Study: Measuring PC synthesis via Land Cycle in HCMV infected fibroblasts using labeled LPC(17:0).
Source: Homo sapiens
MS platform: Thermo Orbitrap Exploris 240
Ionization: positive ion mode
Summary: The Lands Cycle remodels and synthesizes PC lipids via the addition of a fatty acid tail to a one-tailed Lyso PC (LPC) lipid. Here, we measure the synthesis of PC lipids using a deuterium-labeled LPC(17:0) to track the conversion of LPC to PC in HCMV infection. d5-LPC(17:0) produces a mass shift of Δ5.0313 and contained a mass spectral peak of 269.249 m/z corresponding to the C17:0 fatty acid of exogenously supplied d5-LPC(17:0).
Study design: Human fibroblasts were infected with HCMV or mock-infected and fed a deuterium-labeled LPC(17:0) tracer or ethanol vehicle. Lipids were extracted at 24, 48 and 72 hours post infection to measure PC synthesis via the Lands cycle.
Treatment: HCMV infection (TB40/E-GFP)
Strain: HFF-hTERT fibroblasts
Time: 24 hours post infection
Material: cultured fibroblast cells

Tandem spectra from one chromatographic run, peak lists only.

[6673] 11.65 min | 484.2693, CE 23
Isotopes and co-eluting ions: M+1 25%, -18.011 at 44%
mass/charge	Relative
85.1012	8
107.9665	15
133.0860	12
150.9790	8
177.1128	10
327.2019	13
399.1783	25
466.8292	10
484.2748	100

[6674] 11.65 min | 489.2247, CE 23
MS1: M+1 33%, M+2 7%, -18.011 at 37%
mass/charge	Relative
243.0572	1
255.0223	1
321.8210	1
433.2490	2
489.2256	100

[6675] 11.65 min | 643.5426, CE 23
mass/charge	Relative
102.1275	2
275.1980	19
315.0493	1
369.3512	2
396.1136	1
454.3972	2
482.4287	1
539.7618	1
643.5413	100

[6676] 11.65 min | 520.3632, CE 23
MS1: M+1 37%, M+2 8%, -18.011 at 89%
mass/charge	Relative
65.9394	90
76.0015	100
142.1716	89
299.3430	94

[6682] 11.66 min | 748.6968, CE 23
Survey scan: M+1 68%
mass/charge	Relative
142.0492	37
168.9545	32
184.0733	100
401.3000	38
505.6009	37
524.9709	40

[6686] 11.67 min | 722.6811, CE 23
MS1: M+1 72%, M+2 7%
mass/charge	Relative
124.0804	90
208.0926	89
313.7743	88
370.8902	87
551.3205	94
663.4538	100

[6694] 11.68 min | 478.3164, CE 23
mass/charge	Relative
53.0652	83
53.8954	76
68.0741	83
81.0707	80
82.9481	78
152.1216	77
311.0533	100
313.8109	79
464.1993	88

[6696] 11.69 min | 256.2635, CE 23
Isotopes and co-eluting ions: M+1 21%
mass/charge	Relative
256.2633	100

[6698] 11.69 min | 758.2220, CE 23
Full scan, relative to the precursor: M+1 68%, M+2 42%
mass/charge	Relative
149.0448	9
167.0556	8
184.0734	12
221.0850	14
225.0433	9
239.0953	14
281.0506	34
295.1028	7
299.0616	100
341.0189	13
355.0696	48
359.0287	43
359.9391	5
415.0369	42
429.0887	63
503.1070	65
507.5700	5
758.2192	7

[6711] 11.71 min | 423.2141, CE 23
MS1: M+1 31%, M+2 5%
mass/charge	Relative
51.0596	1
64.9765	2
67.0331	1
69.0628	2
76.0837	2
89.0596	2
292.1417	1
352.9057	2
390.8289	2
423.2140	100

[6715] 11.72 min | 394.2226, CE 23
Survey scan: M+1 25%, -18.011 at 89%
mass/charge	Relative
61.0230	88
234.0607	100
251.3094	92

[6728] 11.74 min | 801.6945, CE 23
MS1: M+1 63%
mass/charge	Relative
111.1384	1
184.0733	1
230.8552	1
489.2678	1
514.4866	1
517.4211	1
523.4713	1
528.5032	2
531.4386	1
542.5167	1
545.4535	2
551.5033	1
556.5331	1
559.4729	1
573.4834	3
594.6689	1
801.6939	100

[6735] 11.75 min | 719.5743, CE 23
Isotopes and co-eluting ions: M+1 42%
mass/charge	Relative
351.2295	14
719.5731	100

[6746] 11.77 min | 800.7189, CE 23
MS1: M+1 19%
mass/charge	Relative
83.9365	16
102.1277	100
103.1312	30
114.1364	15
181.2019	15
184.0728	19
236.1746	14
344.8977	14

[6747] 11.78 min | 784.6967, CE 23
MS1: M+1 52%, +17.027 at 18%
mass/charge	Relative
88.1120	68
107.0887	53
123.8356	49
148.1551	46
184.0736	85
207.9984	100
227.1637	53
236.7335	48
311.9018	48

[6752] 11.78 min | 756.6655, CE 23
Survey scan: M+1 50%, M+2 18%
mass/charge	Relative
108.0765	95
113.8703	98
141.9531	93
493.0780	100

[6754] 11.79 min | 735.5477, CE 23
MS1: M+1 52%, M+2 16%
mass/charge	Relative
132.0922	76
177.9035	60
184.0736	100
201.0708	66
240.7665	62
279.1079	58
325.3576	73
326.6734	62
417.9592	61
468.1274	65

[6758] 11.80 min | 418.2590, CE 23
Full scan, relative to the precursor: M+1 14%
mass/charge	Relative
51.9901	81
77.0784	87
90.9939	98
242.0607	100
351.4340	89

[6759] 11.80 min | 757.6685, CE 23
mass/charge	Relative
149.0453	10
154.1760	6
167.0557	6
202.0888	9
221.0849	24
225.0436	11
239.0949	20
281.0509	49
289.3353	6
295.1035	12
299.0616	100
299.0819	8
341.0194	11
355.0697	51
359.0294	36
415.0363	47
429.0891	71
503.1064	69

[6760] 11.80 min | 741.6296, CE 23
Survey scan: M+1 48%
mass/charge	Relative
77.9093	83
92.9840	92
161.1694	85
196.7968	85
216.9647	93
376.1862	95
396.4038	100

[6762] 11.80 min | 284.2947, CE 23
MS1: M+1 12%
mass/charge	Relative
284.2944	100

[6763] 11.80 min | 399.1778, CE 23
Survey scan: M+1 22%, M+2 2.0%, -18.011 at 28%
mass/charge	Relative
116.1068	1
134.1176	2
380.3536	1
381.3563	1
399.1777	100

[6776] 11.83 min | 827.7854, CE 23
mass/charge	Relative
528.5037	25
540.5034	100
542.5182	65
545.4531	21
549.4874	12
554.5182	39
556.5350	17
557.4534	13
568.5317	12
571.4701	40
577.5173	10
582.5504	93
599.5006	24

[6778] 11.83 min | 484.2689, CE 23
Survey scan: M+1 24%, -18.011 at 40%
mass/charge	Relative
89.0597	15
113.0324	7
133.0858	9
198.7963	7
327.2035	7
399.1763	18
467.3575	16
484.2747	100

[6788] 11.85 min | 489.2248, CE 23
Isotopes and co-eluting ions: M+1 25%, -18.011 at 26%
mass/charge	Relative
375.2336	1
377.1866	2
433.2523	2
489.2253	100

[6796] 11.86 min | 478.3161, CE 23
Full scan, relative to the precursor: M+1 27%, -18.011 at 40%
mass/charge	Relative
53.0844	87
68.9182	100
75.0573	85
250.0582	89
282.0222	96
294.0108	95

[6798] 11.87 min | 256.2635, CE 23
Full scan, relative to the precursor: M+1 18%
mass/charge	Relative
256.1855	1
256.2632	100

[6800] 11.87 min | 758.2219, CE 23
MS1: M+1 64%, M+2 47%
mass/charge	Relative
149.0450	14
166.9838	5
167.0554	11
184.0735	17
221.0851	16
225.0426	8
239.0953	20
281.0510	48
295.1033	8
299.0617	100
341.0183	15
355.0701	58
359.0289	47
415.0361	53
429.0880	65
443.0087	5
503.1070	68

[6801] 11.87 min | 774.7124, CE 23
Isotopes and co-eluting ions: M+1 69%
mass/charge	Relative
92.9308	11
102.1279	42
116.8454	13
184.0731	100
231.2308	11
285.2544	13
301.9820	11
584.2939	12
773.1629	11

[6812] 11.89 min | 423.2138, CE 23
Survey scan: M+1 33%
mass/charge	Relative
89.0597	3
99.1390	1
216.1786	1
362.7541	2
423.2140	100

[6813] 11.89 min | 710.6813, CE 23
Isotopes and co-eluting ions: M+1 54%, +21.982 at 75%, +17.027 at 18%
mass/charge	Relative
142.0048	100
178.8225	93
201.7660	91
257.3190	91
306.6722	98

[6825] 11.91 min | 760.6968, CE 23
mass/charge	Relative
184.0733	100
281.0514	26
299.0620	49
300.0625	22
301.0581	33
355.0707	29
356.0706	16
357.0690	18
359.0291	13
361.0273	13
416.0382	17
417.0376	16
429.0889	24
430.0898	25
431.0877	26
503.1084	15
504.1072	13
505.1064	32

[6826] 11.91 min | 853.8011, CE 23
mass/charge	Relative
554.5188	39
566.5186	62
568.5343	100
571.4689	30
575.5021	11
577.5173	9
580.5348	35
582.5501	69
585.4825	10
597.4846	27
599.5004	20
608.5651	9

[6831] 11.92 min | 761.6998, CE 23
mass/charge	Relative
162.0625	12
183.2106	13
184.0732	100
185.0772	17
186.1755	15
208.0347	11
268.7922	11
281.0513	14
299.0627	29
300.0630	27
301.0588	27
429.0887	15
431.0860	18
432.0870	21
505.1030	16
506.1061	28

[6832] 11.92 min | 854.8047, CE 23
mass/charge	Relative
554.5173	15
555.5239	44
566.5182	29
567.5216	64
568.5342	53
569.5368	100
572.4730	28
580.5325	19
581.5373	34
582.5493	39
583.5536	77
586.4855	15
597.4846	17
598.4866	34
600.5037	24

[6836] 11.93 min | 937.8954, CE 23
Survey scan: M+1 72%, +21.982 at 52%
mass/charge	Relative
102.1277	100
141.8860	3
590.5220	4
853.7318	14

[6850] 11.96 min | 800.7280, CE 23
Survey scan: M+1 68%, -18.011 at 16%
mass/charge	Relative
102.1276	100
169.0179	13
184.0731	16
243.0655	11
278.8128	14
430.5012	11
568.8984	13

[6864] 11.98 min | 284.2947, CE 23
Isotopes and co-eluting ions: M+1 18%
mass/charge	Relative
284.2946	100

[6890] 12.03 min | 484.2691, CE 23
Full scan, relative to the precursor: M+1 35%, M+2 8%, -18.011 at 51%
mass/charge	Relative
60.0719	8
71.0857	8
79.9097	7
89.0595	7
109.0461	7
133.0860	11
168.9270	7
212.1871	7
262.7037	8
327.2007	9
353.0822	8
399.1772	20
467.3582	22
484.2751	100

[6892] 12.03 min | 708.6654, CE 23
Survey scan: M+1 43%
mass/charge	Relative
83.0925	77
234.1950	92
239.1173	87
318.8847	85
343.0381	100
383.7189	80
446.3134	85

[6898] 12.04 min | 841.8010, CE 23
mass/charge	Relative
542.5186	40
554.5190	100
556.5333	27
559.4690	9
563.5013	7
568.5349	74
570.5493	31
571.4698	18
573.4856	8
582.5491	21
585.4857	22
587.4984	7
596.5662	40
613.5170	6

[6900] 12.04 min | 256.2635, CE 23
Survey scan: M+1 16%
mass/charge	Relative
256.2633	100

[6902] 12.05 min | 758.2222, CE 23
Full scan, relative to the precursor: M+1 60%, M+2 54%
mass/charge	Relative
149.0450	7
167.0556	9
184.0734	11
221.0849	16
225.0429	8
239.0947	22
281.0509	32
295.1035	8
299.0616	100
341.0192	14
355.0697	43
359.0285	40
415.0370	37
429.0883	51
475.0023	8
503.1078	50
509.2713	4
758.2238	9

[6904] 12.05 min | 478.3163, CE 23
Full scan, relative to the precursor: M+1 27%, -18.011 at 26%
mass/charge	Relative
52.9565	85
54.0682	93
399.7790	88
427.1217	100
439.6959	81

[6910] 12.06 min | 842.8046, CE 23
mass/charge	Relative
542.5170	19
543.5217	34
554.5193	50
555.5221	100
556.5350	16
557.5373	28
564.5062	13
568.5334	33
569.5374	70
570.5466	14
571.4676	11
571.5559	34
572.4725	17
583.5535	18
586.4877	29
596.5649	12
597.5720	30
614.5215	11

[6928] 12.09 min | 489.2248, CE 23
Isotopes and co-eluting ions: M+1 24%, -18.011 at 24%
mass/charge	Relative
139.1124	1
151.0552	1
334.9881	1
418.9974	2
433.2505	3
489.2255	100

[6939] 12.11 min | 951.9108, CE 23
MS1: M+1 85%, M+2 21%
mass/charge	Relative
102.1277	100
604.5388	4
652.5391	8
867.7403	5

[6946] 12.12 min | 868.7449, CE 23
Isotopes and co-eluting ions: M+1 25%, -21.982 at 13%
mass/charge	Relative
568.5343	3
569.5375	6
580.5343	5
581.5374	9
582.5494	7
583.5530	12
585.4823	1
586.4871	1
594.5494	1
595.5535	2
596.5636	1
597.5690	3
598.4874	1
600.5022	1
612.5027	1
868.7439	100

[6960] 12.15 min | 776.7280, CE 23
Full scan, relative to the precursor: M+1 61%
mass/charge	Relative
102.1279	43
126.0443	22
184.0740	73
273.2637	31
290.3597	25
377.9505	30
441.5306	29
470.8866	28
591.5345	100
636.5586	29
701.4859	26
731.1530	25

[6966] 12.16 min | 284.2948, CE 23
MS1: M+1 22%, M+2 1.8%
mass/charge	Relative
284.2947	100

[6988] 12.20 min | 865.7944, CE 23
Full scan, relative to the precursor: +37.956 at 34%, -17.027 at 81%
mass/charge	Relative
202.0889	16
445.5134	10
563.5011	16
564.5071	37
565.5095	50
566.5139	57
567.5287	12
576.5070	29
577.5117	64
578.5171	90
579.5255	88
580.5290	100
590.5206	14
591.5271	41
592.5344	37
593.5421	30
594.5441	30
843.8430	10

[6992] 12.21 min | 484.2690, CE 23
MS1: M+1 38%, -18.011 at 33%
mass/charge	Relative
89.0596	11
107.9669	14
133.0860	9
171.8833	7
327.1991	11
399.1792	25
431.2956	7
467.3565	13
484.2748	100

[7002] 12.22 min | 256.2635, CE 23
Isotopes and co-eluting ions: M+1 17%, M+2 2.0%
mass/charge	Relative
256.2632	100

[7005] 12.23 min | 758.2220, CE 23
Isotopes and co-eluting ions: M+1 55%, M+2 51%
mass/charge	Relative
149.0452	12
167.0559	11
184.0736	11
213.8638	4
221.0846	16
225.0433	14
239.0950	22
281.0509	42
295.1031	7
299.0618	100
341.0191	12
355.0698	39
359.0286	46
413.1594	4
415.0365	41
429.0882	72
475.0016	7
503.1071	58

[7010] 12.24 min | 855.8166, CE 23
mass/charge	Relative
556.5339	16
568.5341	100
569.5380	4
570.5497	43
573.4853	8
577.5190	6
582.5496	64
584.5663	17
585.4846	10
587.5001	5
596.5660	5
599.5004	24

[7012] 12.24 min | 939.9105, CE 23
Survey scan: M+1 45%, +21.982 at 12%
mass/charge	Relative
102.1277	100
855.7415	6

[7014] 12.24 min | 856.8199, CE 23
mass/charge	Relative
556.5350	10
557.5369	17
568.5343	56
569.5379	100
570.5496	24
571.5526	39
574.4872	6
578.5220	7
582.5499	36
583.5531	63
584.5632	8
585.5689	18
586.4880	10
597.5682	7
599.5003	10
600.5044	22

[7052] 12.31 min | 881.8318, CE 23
mass/charge	Relative
568.5334	4
577.5167	6
582.5500	100
583.5536	4
594.5500	83
595.5544	4
596.5657	64
599.5010	28
608.5662	15
625.5154	12

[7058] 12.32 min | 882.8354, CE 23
mass/charge	Relative
578.5212	10
582.5497	50
583.5536	100
594.5491	38
595.5532	88
596.5649	41
597.5690	64
599.4993	15
600.5040	25
609.5714	13
626.5187	9

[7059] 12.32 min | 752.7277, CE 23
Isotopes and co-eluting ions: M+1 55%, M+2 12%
mass/charge	Relative
102.1280	100
104.1339	44
106.9814	40
112.0592	35
179.1206	38
184.0742	51
347.2658	38
395.6573	40
419.7300	35
532.5422	40
721.1279	43
